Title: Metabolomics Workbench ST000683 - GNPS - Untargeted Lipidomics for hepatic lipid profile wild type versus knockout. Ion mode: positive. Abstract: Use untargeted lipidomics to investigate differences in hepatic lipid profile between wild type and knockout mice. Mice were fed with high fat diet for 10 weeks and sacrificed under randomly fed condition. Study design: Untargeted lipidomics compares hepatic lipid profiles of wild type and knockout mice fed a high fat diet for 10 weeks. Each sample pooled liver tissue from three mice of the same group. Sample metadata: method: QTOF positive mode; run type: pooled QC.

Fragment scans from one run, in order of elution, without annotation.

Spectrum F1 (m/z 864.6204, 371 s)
{"peakList": [[184.073, 11], [806.569, 100], [864.623, 18]]}

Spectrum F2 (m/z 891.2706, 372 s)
{"peakList": [[184.071, 21], [185.079, 2], [614.537, 3], [717.587, 58], [806.536, 4], [806.567, 13], [806.613, 3], [807.570, 4], [808.548, 4], [808.583, 17], [832.593, 8], [833.588, 100]]}

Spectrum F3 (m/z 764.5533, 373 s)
{"peakList": [[184.073, 7], [579.534, 30], [623.503, 100]]}

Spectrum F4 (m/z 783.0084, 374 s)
{"peakList": [[86.098, 4], [125.000, 10], [166.063, 2], [184.073, 100], [185.075, 14], [496.338, 3], [780.075, 5], [781.073, 3]]}

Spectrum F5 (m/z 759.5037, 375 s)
{"peakList": [[86.098, 4], [125.000, 10], [184.073, 100], [184.856, 3], [184.961, 6], [185.075, 39], [496.340, 4], [497.344, 4], [503.333, 2], [576.507, 3], [757.153, 18]]}

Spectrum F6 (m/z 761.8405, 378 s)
{"peakList": [[124.999, 4], [184.073, 100], [185.076, 49], [186.077, 38], [187.080, 5], [759.150, 5]]}

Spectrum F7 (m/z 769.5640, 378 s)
{"peakList": [[184.072, 5], [579.534, 11], [580.539, 100], [597.489, 2], [721.477, 3], [752.551, 9], [758.569, 19], [759.573, 3]]}

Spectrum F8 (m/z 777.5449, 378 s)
{"peakList": [[184.074, 2], [443.248, 1], [478.331, 10], [479.341, 1], [490.291, 1], [502.329, 11], [503.320, 1], [503.336, 1], [521.302, 1], [575.509, 4], [576.505, 1], [580.548, 1], [637.420, 1], [637.920, 1], [649.417, 4], [649.916, 1], [664.267, 2], [737.445, 2], [758.540, 1], [759.571, 1], [761.455, 1], [775.048, 1], [777.540, 100]]}

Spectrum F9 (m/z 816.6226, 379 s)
{"peakList": [[184.074, 13], [758.569, 100], [816.620, 22]]}

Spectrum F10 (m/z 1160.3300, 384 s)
{"peakList": [[184.074, 8], [597.489, 2], [716.533, 7], [721.491, 3], [731.622, 7], [746.583, 3], [758.566, 69], [759.573, 10], [759.597, 3], [760.563, 2], [760.610, 2], [780.549, 100], [781.555, 20], [781.586, 8], [782.541, 8], [782.574, 32], [783.551, 4], [783.577, 3], [784.544, 4], [784.588, 11], [785.581, 8], [804.545, 33], [805.558, 4], [805.582, 3], [806.532, 4], [808.568, 3], [808.620, 8], [1160.331, 40]]}

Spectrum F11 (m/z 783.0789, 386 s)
{"peakList": [[125.000, 3], [184.073, 100], [185.076, 16], [758.569, 3], [759.576, 2], [780.550, 3], [781.072, 4], [781.553, 3]]}

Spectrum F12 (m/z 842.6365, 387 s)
{"peakList": [[184.073, 12], [784.585, 100], [842.635, 24]]}

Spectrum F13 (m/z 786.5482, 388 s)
{"peakList": [[125.000, 6], [184.074, 100], [185.076, 52], [186.078, 26], [784.084, 11]]}

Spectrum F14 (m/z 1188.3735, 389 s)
{"peakList": [[184.073, 13], [623.506, 3], [747.494, 5], [748.491, 4], [784.585, 100], [785.593, 62], [786.593, 19], [787.601, 3], [806.567, 78], [807.570, 71], [808.580, 56], [809.556, 3], [809.585, 5], [809.618, 3], [1188.356, 74]]}

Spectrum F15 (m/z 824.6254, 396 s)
{"peakList": [[184.073, 16], [766.574, 100], [824.613, 63]]}

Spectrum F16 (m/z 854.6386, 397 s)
{"peakList": [[184.073, 13], [767.577, 6], [796.585, 100], [854.631, 36]]}

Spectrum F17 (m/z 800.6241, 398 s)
{"peakList": [[184.072, 18], [742.572, 100], [800.612, 55]]}

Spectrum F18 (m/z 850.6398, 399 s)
{"peakList": [[184.074, 12], [792.590, 100], [850.639, 31]]}

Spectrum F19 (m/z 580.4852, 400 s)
{"peakList": [[95.090, 2], [261.221, 12], [283.229, 9], [285.243, 27], [301.131, 2], [301.145, 5], [302.142, 3], [311.257, 2], [335.255, 14], [335.269, 8], [337.277, 18], [545.458, 100], [563.473, 16]]}

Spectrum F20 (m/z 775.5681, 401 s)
{"peakList": [[184.073, 5], [185.076, 2], [186.076, 1], [292.301, 1], [385.274, 14], [386.277, 18], [390.276, 8], [391.280, 7], [508.281, 1], [509.284, 1], [633.523, 1], [634.524, 9], [757.535, 1], [760.588, 2], [761.589, 1], [768.595, 2], [769.591, 1], [772.587, 1], [775.558, 100]]}

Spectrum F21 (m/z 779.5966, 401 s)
{"peakList": [[184.075, 2], [478.332, 2], [504.343, 3], [577.519, 1], [596.536, 11], [638.543, 1], [651.433, 1], [720.530, 16], [739.455, 1], [760.597, 1], [768.599, 1], [769.614, 1], [779.597, 100]]}

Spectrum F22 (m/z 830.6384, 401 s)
{"peakList": [[184.072, 19], [647.502, 8], [743.576, 4], [771.490, 10], [772.582, 100]]}

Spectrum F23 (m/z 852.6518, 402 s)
{"peakList": [[184.073, 11], [769.582, 2], [794.604, 100], [852.648, 25]]}

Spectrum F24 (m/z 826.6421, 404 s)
{"peakList": [[184.074, 20], [766.595, 4], [768.590, 100], [826.638, 62]]}

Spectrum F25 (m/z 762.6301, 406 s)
{"peakList": [[86.098, 3], [125.001, 6], [184.073, 100], [185.076, 56], [186.078, 31], [497.343, 2], [760.157, 11]]}

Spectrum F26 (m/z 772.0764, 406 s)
{"peakList": [[184.074, 100], [185.077, 6], [186.078, 2], [599.499, 3], [600.505, 2], [723.492, 4], [724.488, 3], [729.481, 2], [760.583, 30], [761.587, 32], [762.589, 5], [772.072, 7]]}

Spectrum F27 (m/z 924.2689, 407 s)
{"peakList": [[147.066, 1], [175.118, 2], [184.073, 1], [221.085, 1], [223.064, 3], [265.022, 1], [266.996, 3], [281.052, 7], [297.077, 2], [341.019, 12], [355.069, 29], [371.100, 25], [415.065, 1], [429.091, 28], [445.118, 12], [463.125, 2], [489.062, 1], [503.103, 6], [519.136, 2], [651.146, 2], [760.578, 1], [782.557, 1], [782.611, 1], [835.592, 1], [836.612, 3], [837.608, 3], [837.642, 1], [873.195, 1], [889.191, 2], [889.221, 7], [889.253, 7], [907.619, 1], [924.273, 100]]}

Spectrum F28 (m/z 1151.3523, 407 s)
{"peakList": [[184.072, 6], [599.490, 2], [723.482, 4], [760.576, 93], [761.583, 24], [781.578, 3], [782.560, 100], [783.564, 22], [1151.359, 38]]}

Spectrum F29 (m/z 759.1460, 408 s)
{"peakList": [[184.073, 100], [185.076, 17], [757.153, 3]]}

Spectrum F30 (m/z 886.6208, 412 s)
{"peakList": [[184.072, 17], [786.598, 51], [787.597, 4], [813.634, 1], [826.566, 1], [868.662, 2], [886.631, 100]]}
